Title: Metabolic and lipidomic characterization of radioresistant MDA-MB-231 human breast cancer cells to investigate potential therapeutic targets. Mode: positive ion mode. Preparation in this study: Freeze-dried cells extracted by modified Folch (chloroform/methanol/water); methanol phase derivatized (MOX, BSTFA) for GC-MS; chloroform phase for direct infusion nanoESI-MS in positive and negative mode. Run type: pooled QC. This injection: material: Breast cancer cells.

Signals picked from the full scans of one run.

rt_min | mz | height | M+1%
1.37 | 774.7 | 2.0e4 | -
1.37 | 809.0 | 2.0e4 | -
1.37 | 1168.5 | 1.9e4 | 80
1.37 | 639.0 | 1.7e4 | -
1.37 | 811.4 | 1.5e4 | -
1.37 | 789.4 | 3.1e4 | -
1.37 | 783.4 | 2.1e4 | -
1.37 | 808.5 | 2.0e4 | 67
1.37 | 985.4 | 1.9e4 | -
1.37 | 590.5 | 1.5e4 | -
1.37 | 792.1 | 1.6e4 | -
1.37 | 798.6 | 1.8e4 | -
1.37 | 591.2 | 1.6e4 | -
1.37 | 795.0 | 1.5e4 | 77
1.37 | 820.4 | 3.2e4 | -
1.37 | 757.8 | 2.1e4 | -
1.37 | 719.5 | 1.7e4 | -
1.37 | 640.9 | 1.5e4 | -
1.37 | 1042.5 | 1.5e4 | -
1.37 | 794.1 | 1.5e4 | -
1.38 | 579.0 | 2.7e4 | -
1.38 | 563.5 | 2.1e4 | -
1.38 | 626.5 | 1.8e4 | -
1.38 | 1044.0 | 1.8e4 | -
1.38 | 532.0 | 2.3e4 | -
1.38 | 746.1 | 1.7e4 | -
1.38 | 795.6 | 1.5e4 | -
1.38 | 734.5 | 2.5e4 | -
1.38 | 747.5 | 1.9e4 | -
1.38 | 1169.3 | 1.6e4 | -
1.38 | 733.8 | 1.5e4 | -
1.38 | 824.3 | 1.5e4 | -
1.38 | 563.1 | 3.1e4 | -
1.38 | 799.4 | 2.0e4 | -
1.38 | 612.9 | 2.0e4 | 62
1.38 | 744.5 | 1.5e4 | -
1.38 | 812.3 | 1.5e4 | -
1.38 | 1037.5 | 1.9e4 | -
1.38 | 642.8 | 1.5e4 | -
1.38 | 616.0 | 1.5e4 | -
1.39 | 595.0 | 2.8e4 | -
1.39 | 782.5 | 2.5e4 | -
1.39 | 822.5 | 2.1e4 | -
1.39 | 810.3 | 1.9e4 | -
1.39 | 774.6 | 1.9e4 | 79
1.39 | 1170.3 | 1.5e4 | -
1.39 | 687.3 | 1.5e4 | -
1.39 | 609.2 | 2.4e4 | -
1.39 | 808.8 | 1.8e4 | -
1.39 | 706.4 | 1.7e4 | 70
1.39 | 748.3 | 1.7e4 | -
1.39 | 683.9 | 1.6e4 | -
1.39 | 805.5 | 1.6e4 | -
1.39 | 590.8 | 1.5e4 | -
1.39 | 1039.0 | 1.5e4 | 89
1.39 | 480.6 | 1.5e4 | -
1.39 | 813.5 | 1.7e4 | -
1.39 | 676.8 | 1.5e4 | -
1.39 | 758.4 | 3.4e4 | -
1.39 | 746.5 | 3.1e4 | 34
1.39 | 1168.1 | 2.0e4 | -
1.39 | 1015.1 | 1.8e4 | -
1.39 | 730.6 | 1.5e4 | -
1.39 | 641.1 | 1.8e4 | -
1.39 | 794.4 | 1.5e4 | -
1.40 | 1009.4 | 3.2e4 | -
1.40 | 1036.8 | 2.2e4 | -
1.40 | 563.9 | 2.0e4 | -
1.40 | 815.6 | 1.8e4 | -
1.40 | 600.4 | 1.8e4 | -
1.40 | 612.6 | 1.8e4 | -
1.40 | 575.8 | 1.7e4 | -
1.40 | 626.1 | 1.6e4 | -
1.40 | 564.9 | 1.5e4 | -
1.40 | 593.0 | 3.1e4 | -
1.40 | 612.0 | 2.4e4 | -
1.40 | 832.7 | 2.4e4 | -
1.40 | 612.9 | 2.0e4 | -
1.40 | 735.5 | 1.5e4 | -
1.40 | 791.5 | 1.5e4 | -
1.40 | 670.2 | 1.5e4 | -
1.40 | 508.7 | 2.1e4 | -
1.40 | 824.5 | 1.8e4 | -
1.40 | 1043.5 | 1.7e4 | -
1.40 | 1009.2 | 3.2e4 | -
1.40 | 814.9 | 2.1e4 | -
1.40 | 766.3 | 1.6e4 | -
1.40 | 793.3 | 1.5e4 | -
1.40 | 627.9 | 1.5e4 | 61
1.41 | 562.7 | 2.3e4 | -
1.41 | 825.0 | 1.8e4 | 72
1.41 | 790.8 | 1.5e4 | -
1.41 | 895.7 | 2.4e4 | -
1.41 | 896.1 | 2.3e4 | -
1.41 | 895.0 | 2.2e4 | 79
1.41 | 834.9 | 1.9e4 | -
1.41 | 1037.9 | 1.7e4 | -
1.41 | 532.2 | 2.9e4 | -
1.41 | 813.3 | 1.6e4 | -
1.41 | 817.1 | 2.8e4 | -
1.41 | 1036.2 | 2.6e4 | -
1.41 | 577.8 | 2.3e4 | -
1.41 | 625.0 | 2.0e4 | -
1.41 | 796.3 | 1.8e4 | -
1.41 | 831.1 | 1.6e4 | -
1.41 | 809.8 | 1.5e4 | -
1.42 | 814.6 | 2.2e4 | -
1.42 | 796.3 | 2.0e4 | -
1.42 | 832.0 | 1.9e4 | -
1.42 | 1042.7 | 1.8e4 | -
1.42 | 536.9 | 1.6e4 | -
1.42 | 598.3 | 1.5e4 | -
1.42 | 609.4 | 2.3e4 | -
1.42 | 798.9 | 2.2e4 | -
1.42 | 985.3 | 2.1e4 | 62
1.42 | 1008.5 | 1.6e4 | -
1.42 | 983.2 | 1.5e4 | -
1.42 | 783.6 | 1.9e4 | -
1.42 | 630.8 | 1.6e4 | -
1.42 | 816.3 | 2.2e4 | -
1.42 | 832.7 | 2.1e4 | -
1.42 | 684.1 | 1.7e4 | -
1.42 | 748.3 | 1.5e4 | -
1.42 | 775.9 | 1.5e4 | -
1.42 | 590.6 | 1.7e4 | -
1.42 | 504.6 | 1.6e4 | -
1.42 | 826.0 | 1.5e4 | -
1.42 | 1169.3 | 1.5e4 | -
1.43 | 585.2 | 2.2e4 | -
1.43 | 1169.1 | 1.6e4 | -
1.43 | 759.1 | 3.0e4 | -
1.43 | 815.1 | 2.6e4 | -
1.43 | 607.8 | 1.8e4 | -
1.43 | 733.4 | 2.9e4 | -
1.43 | 783.9 | 1.7e4 | -
1.43 | 834.2 | 1.7e4 | 60
1.43 | 747.9 | 1.7e4 | -
1.43 | 831.5 | 1.6e4 | -
1.43 | 772.5 | 1.6e4 | -
1.43 | 623.2 | 1.5e4 | -
1.43 | 804.9 | 2.3e4 | -
1.43 | 624.6 | 1.9e4 | -
1.43 | 611.7 | 1.8e4 | -
1.43 | 809.7 | 1.5e4 | -
1.43 | 704.4 | 2.3e4 | -
1.43 | 598.5 | 1.6e4 | -
1.43 | 792.3 | 1.6e4 | -
1.43 | 752.3 | 1.5e4 | -
1.43 | 532.7 | 1.5e4 | -
1.44 | 720.4 | 3.4e4 | -
1.44 | 734.7 | 3.0e4 | -
1.44 | 1014.0 | 2.7e4 | -
1.44 | 578.9 | 2.5e4 | -
1.44 | 730.4 | 2.0e4 | -
1.44 | 1008.7 | 2.0e4 | -
1.44 | 769.5 | 1.8e4 | -
1.44 | 813.6 | 1.6e4 | -
1.44 | 810.9 | 1.5e4 | -
1.44 | 986.1 | 2.1e4 | -
1.44 | 704.3 | 1.8e4 | -
1.44 | 719.9 | 1.7e4 | -
1.44 | 772.9 | 1.6e4 | -
1.44 | 693.1 | 1.6e4 | -
1.44 | 577.6 | 1.6e4 | -
1.44 | 591.8 | 1.5e4 | -
1.44 | 1014.6 | 2.0e4 | -
1.44 | 1072.1 | 1.5e4 | -
1.44 | 593.2 | 2.5e4 | -
1.44 | 1014.4 | 2.2e4 | -
1.44 | 797.6 | 2.1e4 | -
1.44 | 606.4 | 1.7e4 | -
1.44 | 825.2 | 1.5e4 | -
1.44 | 734.5 | 2.8e4 | -
1.44 | 896.3 | 1.9e4 | 58
1.44 | 1068.7 | 1.6e4 | -
1.44 | 1019.4 | 1.5e4 | -
1.45 | 706.5 | 1.9e4 | -
1.45 | 785.9 | 2.8e4 | -
1.45 | 532.1 | 2.8e4 | -
1.45 | 789.7 | 2.7e4 | -
1.45 | 579.2 | 2.0e4 | -
1.45 | 808.0 | 1.7e4 | -
1.45 | 592.4 | 1.6e4 | -
1.45 | 1034.3 | 1.5e4 | -
1.45 | 721.3 | 2.1e4 | -
1.45 | 626.8 | 1.9e4 | -
1.45 | 565.3 | 1.6e4 | -
1.45 | 610.8 | 2.9e4 | -
1.45 | 1009.9 | 2.8e4 | -
1.45 | 758.0 | 2.4e4 | -
1.45 | 795.4 | 1.8e4 | -
1.45 | 792.4 | 1.7e4 | -
1.45 | 687.0 | 1.6e4 | -
1.45 | 762.5 | 2.4e4 | 68
1.45 | 825.1 | 1.9e4 | -
1.45 | 809.0 | 1.7e4 | -
1.45 | 537.0 | 1.7e4 | -
1.45 | 1041.9 | 1.6e4 | 75
1.46 | 768.4 | 2.6e4 | -
1.46 | 814.4 | 1.8e4 | -
